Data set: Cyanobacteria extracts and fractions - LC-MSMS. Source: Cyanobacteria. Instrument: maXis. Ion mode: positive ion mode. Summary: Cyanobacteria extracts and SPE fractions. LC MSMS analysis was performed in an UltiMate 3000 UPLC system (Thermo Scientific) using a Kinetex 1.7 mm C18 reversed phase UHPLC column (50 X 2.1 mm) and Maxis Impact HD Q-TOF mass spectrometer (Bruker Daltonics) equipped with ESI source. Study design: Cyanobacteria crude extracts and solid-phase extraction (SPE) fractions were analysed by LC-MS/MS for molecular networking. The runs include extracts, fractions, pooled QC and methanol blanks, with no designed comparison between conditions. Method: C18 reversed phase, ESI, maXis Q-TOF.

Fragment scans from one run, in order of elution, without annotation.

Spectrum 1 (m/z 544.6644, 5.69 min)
{80.024, 10}
{89.031, 19}
{133.061, 37}
{144.053, 13}
{177.092, 25}
{188.086, 13}
{333.173, 9}
{347.162, 9}
{349.171, 9}
{375.223, 8}
{437.893, 10}
{438.230, 9}
{525.642, 15}
{541.659, 9}
{542.656, 90}
{542.992, 90}
{544.662, 999}

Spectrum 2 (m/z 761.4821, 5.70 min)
{89.030, 14}
{133.062, 44}
{140.044, 12}
{144.055, 11}
{175.076, 11}
{177.091, 34}
{226.932, 9}
{401.803, 8}
{548.833, 8}
{552.693, 8}
{622.024, 8}
{679.026, 12}
{717.462, 10}
{758.469, 18}
{758.966, 17}
{759.484, 17}
{761.480, 999}

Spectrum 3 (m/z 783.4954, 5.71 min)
{87.017, 13}
{89.031, 12}
{133.062, 65}
{155.082, 9}
{177.091, 38}
{178.098, 15}
{199.189, 9}
{372.890, 9}
{452.276, 9}
{717.357, 9}
{717.449, 16}
{717.949, 11}
{774.558, 13}
{780.491, 25}
{780.981, 15}
{781.192, 13}
{781.512, 16}
{783.493, 999}

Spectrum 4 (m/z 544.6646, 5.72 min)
{85.073, 10}
{89.030, 22}
{123.091, 10}
{124.056, 14}
{133.062, 32}
{144.054, 15}
{147.017, 12}
{177.093, 10}
{251.064, 8}
{431.120, 10}
{530.332, 10}
{542.148, 9}
{542.660, 114}
{542.995, 80}
{544.662, 999}

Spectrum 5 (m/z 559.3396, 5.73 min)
{89.030, 23}
{133.062, 44}
{144.051, 20}
{158.943, 20}
{166.066, 12}
{233.057, 11}
{356.847, 16}
{375.227, 12}
{481.264, 12}
{515.315, 27}
{515.658, 21}
{515.980, 11}
{525.285, 11}
{556.323, 17}
{557.171, 11}
{557.334, 115}
{557.663, 35}
{559.339, 999}

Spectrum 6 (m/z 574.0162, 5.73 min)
{133.061, 45}
{144.052, 26}
{145.079, 26}
{165.076, 17}
{177.092, 49}
{188.085, 43}
{402.858, 20}
{419.211, 20}
{486.932, 19}
{529.985, 56}
{530.656, 30}
{535.014, 21}
{545.036, 17}
{572.017, 92}
{572.345, 97}
{574.014, 999}

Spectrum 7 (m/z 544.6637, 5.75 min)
{85.070, 38}
{144.057, 70}
{177.092, 74}
{212.930, 38}
{251.070, 34}
{286.946, 40}
{341.165, 35}
{377.201, 40}
{406.856, 36}
{415.957, 37}
{417.246, 58}
{525.650, 50}
{542.660, 161}
{542.987, 86}
{544.663, 999}

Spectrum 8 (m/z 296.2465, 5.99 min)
{72.049, 90}
{83.057, 38}
{85.994, 86}
{90.948, 48}
{93.039, 47}
{97.038, 46}
{97.072, 72}
{107.059, 102}
{125.037, 67}
{125.071, 44}
{142.063, 999}
{143.065, 98}
{158.910, 53}
{170.094, 60}
{195.155, 57}
{214.901, 44}
{223.152, 158}
{296.246, 455}

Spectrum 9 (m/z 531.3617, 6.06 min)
{180.917, 43}
{194.917, 99}
{531.363, 999}

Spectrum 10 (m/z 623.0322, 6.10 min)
{269.923, 37}
{289.931, 53}
{290.915, 41}
{291.926, 38}
{331.943, 102}
{333.938, 38}
{351.950, 73}
{393.963, 173}
{413.970, 115}
{415.966, 111}
{455.983, 147}
{457.979, 55}
{475.989, 189}
{477.986, 343}
{540.004, 774}
{541.007, 99}
{558.015, 282}
{623.032, 999}

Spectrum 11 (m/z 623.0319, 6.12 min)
{289.932, 56}
{331.944, 90}
{351.951, 55}
{393.963, 188}
{413.970, 126}
{415.966, 94}
{455.982, 157}
{457.978, 41}
{475.990, 160}
{477.986, 326}
{478.984, 40}
{540.004, 802}
{541.008, 100}
{558.014, 273}
{623.032, 999}

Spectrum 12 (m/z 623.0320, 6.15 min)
{269.923, 39}
{289.931, 68}
{290.916, 40}
{331.944, 98}
{351.952, 77}
{353.948, 48}
{393.963, 189}
{413.971, 128}
{415.966, 103}
{455.982, 146}
{457.982, 58}
{475.989, 196}
{477.986, 314}
{478.980, 46}
{540.004, 880}
{541.006, 108}
{558.015, 245}
{623.032, 999}
